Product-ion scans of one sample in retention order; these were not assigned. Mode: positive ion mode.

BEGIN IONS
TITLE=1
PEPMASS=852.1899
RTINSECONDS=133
86.0968 78
87.0963 34
116.0721 52
127.0423 44
148.0892 35
162.0592 35
185.1807 38
204.0885 119
229.1498 135
229.8219 34
230.1612 54
231.1360 38
231.1702 999
232.1739 77
235.1064 41
244.1534 32
265.0910 34
274.0922 37
362.1438 39
366.1352 64
533.3306 35
622.0270 428
623.0340 51
END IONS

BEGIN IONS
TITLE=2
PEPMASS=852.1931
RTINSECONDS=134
86.0970 212
87.1017 36
116.0683 61
118.0836 40
185.1684 80
223.0898 31
229.1576 129
231.1701 999
232.1739 132
233.1495 42
233.1745 61
368.1845 34
621.9614 94
622.0299 485
622.1895 39
623.0290 78
END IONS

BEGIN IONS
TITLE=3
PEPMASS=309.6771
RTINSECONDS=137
84.0802 46
102.0540 48
102.0916 60
110.0718 41
120.0756 57
129.0888 37
130.0876 42
132.0780 30
136.0645 124
137.0690 37
137.1080 31
138.0578 44
141.0612 41
143.1119 36
147.1132 55
152.0511 63
169.0621 30
173.0950 36
173.1317 37
175.1147 62
180.0870 999
185.0927 34
188.0773 46
189.0696 35
218.1512 37
307.1597 118
308.1539 38
END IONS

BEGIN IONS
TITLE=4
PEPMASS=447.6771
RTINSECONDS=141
97.0289 101
116.0728 102
127.0474 118
129.1028 381
130.0847 111
143.1192 272
145.0479 101
147.1135 214
157.0967 154
159.1119 999
160.1190 253
173.1283 121
184.0682 124
185.1006 131
187.0725 117
187.1064 505
188.1080 105
196.0749 114
197.1309 125
198.1138 111
201.0900 172
203.1046 156
204.0938 158
214.0763 167
215.1378 620
216.1391 156
224.0671 133
226.1194 718
229.1161 110
229.1576 110
244.1289 274
245.1236 108
250.1167 145
325.1849 223
397.0752 113
420.2350 187
END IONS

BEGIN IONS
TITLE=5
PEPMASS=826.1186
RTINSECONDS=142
188.0699 557
189.0721 93
205.0963 207
621.9485 36
622.0295 999
623.0269 127
624.0352 39
END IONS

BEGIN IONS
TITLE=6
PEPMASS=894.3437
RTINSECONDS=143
126.0582 43
138.0564 53
168.0546 54
188.0708 97
197.1296 48
203.1177 47
204.0936 45
208.0637 48
216.0380 44
265.1078 44
421.0548 47
421.6982 43
552.2207 50
561.1697 47
877.3071 69
890.2038 44
894.3399 999
END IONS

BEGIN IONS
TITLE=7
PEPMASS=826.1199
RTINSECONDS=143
188.0712 461
189.0729 58
205.0974 184
622.0297 999
623.0294 138
END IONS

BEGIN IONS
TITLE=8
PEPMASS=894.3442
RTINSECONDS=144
129.1032 32
145.0468 49
168.0635 41
186.0610 36
188.0694 78
199.0990 30
204.0861 107
324.9120 31
348.0769 33
366.1377 61
384.1105 41
421.0795 37
446.0674 33
448.1542 29
509.1056 29
545.1100 31
612.2183 38
640.1517 33
658.2665 29
750.1715 33
830.3317 35
859.3309 39
876.3297 31
877.3444 47
894.3458 999
END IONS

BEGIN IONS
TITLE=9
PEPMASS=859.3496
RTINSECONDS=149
127.0389 31
138.0535 63
145.0509 83
163.0608 461
168.0634 34
173.0923 197
186.0757 116
204.0847 999
205.0879 125
274.1352 59
292.1018 58
325.1122 89
366.1427 370
367.1375 68
403.1425 35
454.2184 73
454.7133 44
455.2185 39
501.2660 107
528.1903 135
529.1931 31
532.2561 122
535.2431 59
535.7509 48
697.7990 51
704.3426 474
705.3432 164
706.3450 62
735.3306 30
END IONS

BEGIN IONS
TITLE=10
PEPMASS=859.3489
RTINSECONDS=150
127.0370 58
138.0565 42
145.0500 139
163.0607 538
168.0663 88
173.0923 221
174.0970 43
186.0780 55
204.0873 999
205.0877 85
274.1402 54
325.1143 143
366.1378 378
367.1431 64
431.2134 59
454.7125 71
501.2674 70
502.2719 61
528.1855 173
529.1998 58
532.2620 128
535.2345 78
616.2659 41
690.2434 76
704.3459 534
705.3524 204
735.3405 36
852.3034 43
END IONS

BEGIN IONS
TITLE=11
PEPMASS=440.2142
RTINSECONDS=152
102.0542 57
110.0709 490
129.1022 78
136.0759 69
143.1181 538
144.1214 73
147.1125 79
156.0751 56
162.1025 134
171.1124 288
177.0565 62
190.0964 81
199.1068 234
217.1179 999
218.1217 155
221.1019 170
227.1032 260
228.1035 50
235.1198 114
239.1135 147
267.1099 239
268.1083 51
298.1415 58
328.1509 52
336.1631 90
350.1498 47
354.1756 80
355.1629 139
356.1453 266
357.1527 110
378.1418 112
392.1592 49
393.1872 76
396.1507 243
397.1566 62
424.1499 193
END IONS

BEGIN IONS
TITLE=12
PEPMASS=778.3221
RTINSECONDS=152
126.0531 51
127.0428 41
138.0529 61
163.0601 274
168.0674 86
173.0914 289
174.0941 33
186.0750 88
204.0866 999
205.0892 49
274.1372 38
329.1815 55
366.1382 167
367.1443 39
431.2163 62
454.2162 39
501.2632 64
502.2747 60
528.1951 87
532.2631 111
533.2689 30
704.3482 248
705.3481 77
706.3494 42
776.4155 38
END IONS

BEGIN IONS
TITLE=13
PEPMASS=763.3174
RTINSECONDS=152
99.0454 42
127.0394 45
133.0503 36
138.0549 178
163.0605 259
164.0589 70
168.0656 181
173.0925 464
174.0913 32
186.0744 87
204.0870 999
205.0966 78
241.0689 73
274.1432 120
295.1013 84
329.1863 60
366.1442 230
407.1792 37
431.2127 67
478.2322 44
484.2259 36
496.2403 38
501.2697 97
528.1810 47
532.2579 95
704.3459 319
705.3512 90
706.3637 63
735.3463 37
760.3934 69
760.4326 60
761.4227 72
END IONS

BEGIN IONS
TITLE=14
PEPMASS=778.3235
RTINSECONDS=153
126.0546 39
127.0406 32
138.0542 121
145.0489 137
163.0593 322
168.0632 64
173.0928 328
174.0978 32
186.0763 54
204.0862 999
205.0887 110
274.1407 36
325.1195 36
329.1726 57
366.1389 291
367.1599 46
454.7173 32
501.2613 122
528.1961 47
532.2536 118
533.2554 36
690.2569 38
704.2569 32
704.3417 282
705.3493 158
706.3660 31
775.3944 33
776.3788 67
END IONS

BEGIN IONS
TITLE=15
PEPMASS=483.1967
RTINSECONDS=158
84.0781 102
86.0944 130
110.0710 999
129.1033 837
130.0515 128
130.1033 90
142.0506 121
143.1164 260
145.0445 156
155.0818 136
171.1139 138
173.0914 250
183.1107 110
185.0521 96
185.0911 173
196.0703 93
201.1201 211
213.1225 123
215.1387 120
218.1503 776
224.0627 108
226.1556 218
230.0732 104
244.1690 267
287.1718 148
292.1361 131
298.0477 90
310.1484 159
311.1156 807
312.1209 150
319.1360 93
321.1585 163
448.1341 191
460.2330 111
474.6799 91
483.1986 353
END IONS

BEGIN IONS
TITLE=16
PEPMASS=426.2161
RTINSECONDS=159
87.0561 56
102.0537 50
120.0717 38
129.0966 59
136.0749 219
139.0464 38
141.1009 43
147.1106 106
155.1168 43
169.0954 58
178.0869 61
183.1548 81
187.1071 97
195.0751 109
196.0965 48
208.0655 43
212.1033 75
213.1216 117
214.0954 41
215.1404 40
217.0939 38
218.0441 50
223.1069 999
223.1531 36
224.1129 119
232.1164 51
233.0928 54
251.1040 43
251.1369 43
263.1353 86
266.1096 42
270.1453 77
284.1490 53
294.1051 37
389.1712 346
390.1757 46
END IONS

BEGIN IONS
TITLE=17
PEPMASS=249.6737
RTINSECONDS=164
82.0671 41
86.0970 279
97.0721 63
98.0586 45
110.0723 84
112.0894 108
115.0826 53
116.0720 213
120.0826 67
127.0873 63
129.1094 62
130.0964 130
133.0831 35
137.0718 35
138.0547 45
140.0815 130
143.0442 37
143.0793 55
144.0669 102
149.0538 42
152.0672 37
157.1094 62
158.0935 238
167.1183 41
169.1335 45
175.1187 999
176.1169 78
185.1003 62
186.0806 37
189.1337 48
195.1113 95
212.1400 58
214.1237 64
230.1454 38
233.1118 38
238.1210 58
END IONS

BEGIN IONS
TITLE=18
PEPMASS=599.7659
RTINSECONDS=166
116.0710 50
127.0579 47
136.0759 999
137.0777 135
138.0573 67
163.0561 65
175.0705 155
185.0595 88
185.0907 48
187.0757 51
187.1096 60
188.0760 60
200.1009 54
201.1238 77
203.0653 156
215.1355 68
216.1069 52
218.1148 74
234.1406 158
235.1466 167
243.1280 53
251.1045 79
263.1438 88
274.0853 47
296.1310 48
300.1647 50
348.1199 425
366.1280 469
373.1445 64
386.1914 51
390.1499 65
407.2310 58
433.2457 82
437.1961 102
465.1846 65
588.2325 71
END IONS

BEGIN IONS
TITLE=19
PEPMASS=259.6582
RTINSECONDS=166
84.0805 89
97.0792 114
103.0532 296
110.0732 115
115.0885 70
116.0733 133
120.0798 934
121.0781 76
129.1013 190
130.0512 122
130.0857 160
142.0448 79
142.0688 117
148.0908 66
152.0759 67
155.0329 80
158.0915 247
169.1132 68
170.0607 999
171.0649 161
171.1010 63
171.1145 86
175.1215 415
176.1240 148
184.0758 62
188.0708 448
189.0777 83
193.1384 77
195.1205 85
196.0522 65
200.1309 72
212.0610 68
214.9571 63
219.1464 95
235.0808 69
254.1602 75
END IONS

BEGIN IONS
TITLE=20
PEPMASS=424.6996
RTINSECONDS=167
86.0992 62
110.0714 260
115.0835 58
120.0804 999
121.0723 67
127.0504 59
127.0845 77
129.1009 299
136.0762 115
166.0902 71
175.1202 118
191.1181 321
199.0707 58
201.1283 55
212.0990 75
213.0873 81
213.1257 77
216.0971 85
219.1107 96
227.1079 77
229.1302 65
253.1245 77
255.1435 200
258.1470 55
262.1431 57
266.1078 65
272.1651 72
282.1545 56
288.0838 86
311.1179 83
311.1612 60
341.1441 61
343.1690 95
343.2071 199
344.2242 55
391.1788 65
END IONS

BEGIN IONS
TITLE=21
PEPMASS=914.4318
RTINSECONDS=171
204.0853 43
229.1544 143
243.1034 43
316.1838 49
330.1320 53
357.1508 59
427.1475 64
437.1350 40
444.2455 44
454.1680 72
471.1832 75
472.1995 61
488.2203 77
501.2003 135
548.1733 99
558.2919 83
565.2042 58
575.2559 41
581.2401 50
582.2223 232
599.2531 150
600.2554 53
617.1812 44
635.1993 82
651.2438 115
652.2283 189
653.2380 87
668.2802 79
669.2569 283
670.2586 62
671.2782 44
686.2836 356
687.2869 147
896.4394 49
897.4005 69
914.4296 999
END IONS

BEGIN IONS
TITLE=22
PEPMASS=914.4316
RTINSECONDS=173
129.1062 87
147.0692 73
163.0548 90
185.1279 63
187.1108 71
204.0876 199
213.1194 79
229.1557 205
302.1505 79
310.1765 118
316.1799 86
411.1569 76
454.1590 67
471.0932 70
471.1961 116
518.2849 89
531.7646 65
538.2053 64
565.1924 85
566.2015 100
582.2231 177
599.2571 158
629.2360 84
651.2307 117
652.2214 88
652.2866 63
653.2503 119
668.2489 79
669.2614 207
670.2715 88
686.2435 189
686.2939 351
687.2856 168
896.4095 132
897.4156 69
914.4346 999
END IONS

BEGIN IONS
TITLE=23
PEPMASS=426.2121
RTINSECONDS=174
84.0821 39
102.0567 64
129.1032 92
136.0765 158
147.1122 127
148.1168 35
155.0809 35
157.0582 34
172.0595 47
175.1178 31
177.0540 70
181.0605 208
182.0623 37
185.0580 41
187.1102 30
199.0688 103
200.0541 63
209.1275 33
215.1364 44
217.0820 415
218.0861 47
226.1568 71
227.1419 42
237.1234 183
244.1651 999
245.0740 202
245.1656 124
246.0895 31
265.1194 129
282.1081 32
310.1031 37
328.1115 107
343.1631 63
343.2347 99
346.1240 56
389.1776 31
END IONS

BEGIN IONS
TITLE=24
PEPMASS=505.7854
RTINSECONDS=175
127.0881 351
129.1018 267
130.0869 319
141.1024 598
147.1126 419
155.0814 999
157.0966 576
169.0979 748
185.0917 251
198.1237 203
213.1229 164
226.1197 489
242.1436 183
247.1099 220
254.1531 395
255.1463 257
258.1459 464
275.1703 383
283.1388 786
285.1519 161
295.1395 381
325.1865 186
340.1610 420
356.2258 188
360.2021 183
388.2566 213
394.2097 287
422.2001 363
426.2343 352
427.7377 638
428.2415 290
439.2292 190
456.2482 190
456.7563 223
487.2281 172
505.7862 187
END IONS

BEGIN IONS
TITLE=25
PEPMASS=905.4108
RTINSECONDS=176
142.0379 55
146.0522 64
159.0852 49
160.0274 49
177.0465 50
187.1084 109
204.0811 87
205.0955 48
228.1067 47
229.1540 89
243.1113 57
245.0641 48
274.0938 70
285.1447 56
303.0882 54
313.1085 48
324.0937 53
334.1510 55
343.1604 69
343.2104 219
384.1942 53
386.2049 51
407.2480 53
442.2646 61
458.2380 96
489.2156 58
553.3140 65
559.2123 51
566.0339 50
599.3721 58
601.3358 54
641.2581 54
648.2842 48
832.4067 49
903.4388 89
905.4184 999
END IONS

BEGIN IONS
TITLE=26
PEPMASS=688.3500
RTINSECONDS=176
86.0983 78
129.1015 114
130.0483 43
136.0746 96
147.1115 179
171.0820 53
178.0510 54
186.0844 68
197.1300 63
215.1363 110
218.1493 507
219.1519 54
229.0822 525
230.0891 52
231.0952 125
232.0943 69
243.1315 72
245.0743 528
246.0840 98
330.1301 111
331.1640 43
331.1986 97
331.2364 92
332.1957 50
340.1184 72
355.1946 51
358.1237 912
359.1257 184
394.1253 94
395.1277 61
443.2159 81
471.2102 164
472.2060 65
473.2135 46
575.2900 44
688.3519 999
END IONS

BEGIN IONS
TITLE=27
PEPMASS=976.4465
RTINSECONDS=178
175.1121 40
186.0654 32
204.0919 57
204.1152 29
214.1196 30
215.1279 47
216.1330 31
261.0586 30
273.0663 34
291.1380 30
295.1594 30
343.2046 140
354.1985 30
376.1566 35
382.2092 30
387.1848 28
404.1748 30
422.1577 28
457.1109 28
458.1957 29
458.2341 60
458.7115 42
483.1746 33
528.2515 29
542.2747 34
545.3210 28
564.2597 38
601.1938 29
601.3505 30
635.2836 29
650.2429 31
661.0853 30
707.3547 30
883.3054 38
973.4387 29
976.4503 999
END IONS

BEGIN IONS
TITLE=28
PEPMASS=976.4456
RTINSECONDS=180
110.0716 58
137.0479 61
138.0379 52
145.0527 46
185.1280 113
198.1255 51
203.1021 106
204.0842 121
210.1107 54
213.1238 47
215.1344 47
244.1724 50
258.1385 49
271.1079 58
285.0997 48
302.2028 83
314.1395 91
326.1818 57
343.2104 107
366.1543 74
458.2412 82
505.2605 52
506.2019 47
511.1256 57
563.7203 62
586.2563 49
598.2291 55
630.2889 47
669.3018 49
868.8083 48
933.3144 46
944.3882 48
976.4495 999
END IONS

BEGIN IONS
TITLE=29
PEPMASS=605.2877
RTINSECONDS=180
84.0826 31
118.0884 42
129.1032 120
157.1335 453
185.1279 999
186.1319 178
203.1027 56
209.0926 32
226.1191 181
228.0994 34
231.1661 41
243.1432 71
302.2075 384
303.2110 74
356.1902 64
413.2150 36
603.3489 33
605.2825 62
END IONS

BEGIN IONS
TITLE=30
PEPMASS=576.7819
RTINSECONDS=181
120.0802 715
129.1020 85
130.0875 67
147.1147 90
176.1067 466
185.1291 72
187.1057 79
187.1221 70
189.0843 100
203.0652 78
203.1026 102
203.1234 90
204.0865 83
204.1337 183
221.1281 999
222.1345 134
230.1051 66
242.1465 72
244.1619 210
249.0634 71
249.1205 470
313.1196 78
315.1726 126
331.1180 81
333.1779 160
346.1443 91
346.2014 86
347.1429 89
364.1498 151
414.1631 69
443.2271 99
444.2111 201
461.2323 139
462.2472 96
503.2418 91
574.3193 159
END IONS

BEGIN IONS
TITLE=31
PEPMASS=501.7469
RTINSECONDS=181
116.0684 99
136.0751 103
147.0691 82
169.0975 81
175.0710 86
181.0572 79
185.0975 100
186.1179 83
187.0765 117
187.1106 101
187.1444 154
199.1469 108
201.0855 113
202.0810 145
211.1419 79
215.1367 113
217.0814 668
218.1508 96
219.1319 84
229.1102 110
232.1389 140
240.1360 140
242.1453 149
245.0765 999
246.0783 91
255.1076 118
270.1122 99
272.1658 86
284.2025 93
286.1512 84
300.1563 83
305.1882 114
306.1631 141
315.1252 82
416.2617 177
419.2067 94
END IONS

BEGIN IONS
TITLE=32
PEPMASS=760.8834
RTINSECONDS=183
173.0359 75
197.1334 101
204.0946 83
213.0581 75
213.1567 75
215.1362 116
227.1013 76
240.1315 149
243.1269 140
316.1119 125
329.1680 74
342.1280 463
343.1356 157
360.1448 357
361.1375 87
366.1629 77
387.1447 122
402.2046 72
408.2261 85
412.2089 75
413.1662 999
414.1723 336
431.1760 911
432.1862 186
444.2499 142
496.2032 91
502.1888 73
528.2292 89
546.2949 116
612.3416 104
670.3093 220
671.3122 168
757.4144 120
758.3357 75
758.4167 75
759.3528 266
END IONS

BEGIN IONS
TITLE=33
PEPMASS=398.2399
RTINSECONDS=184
86.0963 468
110.0708 131
112.0857 101
116.0743 65
120.0800 110
129.1025 130
130.0913 61
136.0749 159
141.0690 65
141.1024 316
147.1160 71
155.0815 61
156.0763 71
157.1322 70
158.0934 88
169.0993 193
175.1186 839
183.1508 88
187.1458 99
199.1068 62
199.1803 999
200.1830 94
211.1432 104
226.1191 89
227.0983 210
227.1748 389
237.1236 60
244.1290 104
244.1646 68
245.1111 75
255.1414 120
269.1258 85
287.1334 89
352.1932 75
384.1842 284
385.1911 85
END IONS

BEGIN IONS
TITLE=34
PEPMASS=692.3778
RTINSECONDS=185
147.1127 78
157.1350 59
169.0990 139
199.0697 142
211.1028 61
213.1304 84
215.1416 65
231.1261 57
240.1358 151
241.0844 96
245.1130 57
247.1118 60
258.1409 62
259.0945 146
275.2158 58
285.1549 103
314.1448 62
314.1697 98
316.1133 98
332.1417 60
334.1349 130
342.1284 999
343.1316 198
360.1390 288
361.1389 94
378.1559 69
413.1678 821
414.1852 189
431.1714 341
444.1898 126
479.2572 123
480.2607 60
524.6569 63
529.2228 68
534.2529 62
572.2838 57
END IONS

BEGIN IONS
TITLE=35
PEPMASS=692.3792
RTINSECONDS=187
101.0717 105
109.0344 108
129.0990 182
187.0965 136
199.0670 107
201.0875 115
204.0893 115
213.0869 178
240.1348 411
241.0911 161
241.1298 118
259.0995 177
260.0938 111
270.1056 115
284.1173 100
302.0995 98
324.1150 162
332.1424 197
342.1283 999
343.1275 189
344.2034 118
360.1415 527
370.1768 115
382.2079 108
383.2285 105
413.1687 808
414.1649 320
422.2028 118
431.1749 500
432.1209 103
432.1743 120
447.2478 110
479.2529 114
689.3544 104
689.4012 232
690.3669 175
END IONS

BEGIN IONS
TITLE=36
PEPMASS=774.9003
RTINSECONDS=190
169.0945 60
204.0868 66
213.1196 42
222.0757 48
228.1421 45
240.1362 180
241.0801 51
244.1317 49
259.0921 47
317.1977 39
339.1122 52
342.1261 302
343.1291 66
360.1394 171
361.1355 42
378.1518 72
403.1785 38
408.2280 74
413.1660 999
414.1707 180
415.1598 59
431.1795 879
432.1765 202
472.2772 57
522.2474 52
560.3071 43
560.8202 40
599.2673 123
601.2737 47
640.3758 110
670.3047 212
671.3142 75
672.3274 52
771.8410 61
772.3775 69
772.4233 90
END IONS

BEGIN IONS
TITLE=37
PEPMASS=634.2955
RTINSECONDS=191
120.0830 138
129.1010 230
130.0842 172
141.0650 171
147.1124 841
169.0638 231
186.0856 550
187.1042 405
204.1337 119
215.1407 333
216.0942 191
217.0796 119
226.0821 182
229.1550 125
235.1072 662
238.0840 186
243.1112 238
260.1964 999
263.1014 398
286.1197 131
295.1024 129
312.1346 134
326.1729 121
333.1751 140
357.1536 155
375.2242 510
376.2265 170
413.1835 142
421.1721 144
437.1384 123
461.2343 137
471.1909 156
585.3627 585
586.3699 149
632.3314 177
634.2875 126
END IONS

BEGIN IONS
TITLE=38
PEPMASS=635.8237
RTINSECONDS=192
129.1040 74
130.0860 78
141.0671 96
147.1132 405
148.1137 75
169.0628 97
186.0866 306
187.0880 103
187.1063 105
201.1222 67
215.1401 999
216.1377 229
235.1059 149
243.1078 133
260.1980 367
261.1976 75
263.1075 85
277.1224 126
302.1725 78
326.1775 68
334.1321 72
340.1249 73
357.2438 94
359.1848 128
375.2246 281
376.2334 97
413.2058 91
421.1715 310
471.1942 74
548.1746 84
565.2017 72
582.2253 66
585.3547 315
586.3580 74
599.2523 82
635.8190 144
END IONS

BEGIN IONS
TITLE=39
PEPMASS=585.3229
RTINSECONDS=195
110.0725 57
120.0813 36
129.1043 37
136.0842 40
143.1148 41
147.1105 32
181.0965 33
187.1082 571
188.1112 65
195.1130 32
199.0718 39
201.0777 38
201.1229 679
202.1267 77
213.1232 49
213.1545 34
226.1162 30
229.1181 999
230.1213 116
257.1210 42
258.1077 47
294.1099 37
300.1560 506
301.1491 74
310.1761 61
399.2224 43
END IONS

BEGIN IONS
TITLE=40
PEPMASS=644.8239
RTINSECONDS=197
102.0540 53
158.0908 54
169.0976 124
175.1208 74
186.0892 197
186.1234 190
187.0708 98
197.0924 188
214.1173 999
215.1238 221
232.1389 240
242.1466 53
244.1679 57
245.0758 57
285.1548 360
286.1656 59
301.1134 100
316.1102 100
345.2217 148
383.1554 127
400.1830 237
401.1786 88
413.1333 66
415.1795 92
416.2557 137
430.1518 153
501.2255 72
511.2147 73
512.1963 140
513.1994 61
529.2223 269
530.2283 88
545.3032 58
602.3312 98
628.2937 225
642.3206 55
END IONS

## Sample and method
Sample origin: Mus musculus
Acquired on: maXis
Method: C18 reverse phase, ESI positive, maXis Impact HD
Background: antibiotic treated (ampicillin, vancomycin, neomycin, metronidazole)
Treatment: gavage of Tyrosocholic acid
Extract: methanol-water (7:3)
Material: colon
Health: healthy
Dataset: Antibiotic Mice All Tissue
Tags: Antibiotics, Bile Acids, Mice tissue
MassIVE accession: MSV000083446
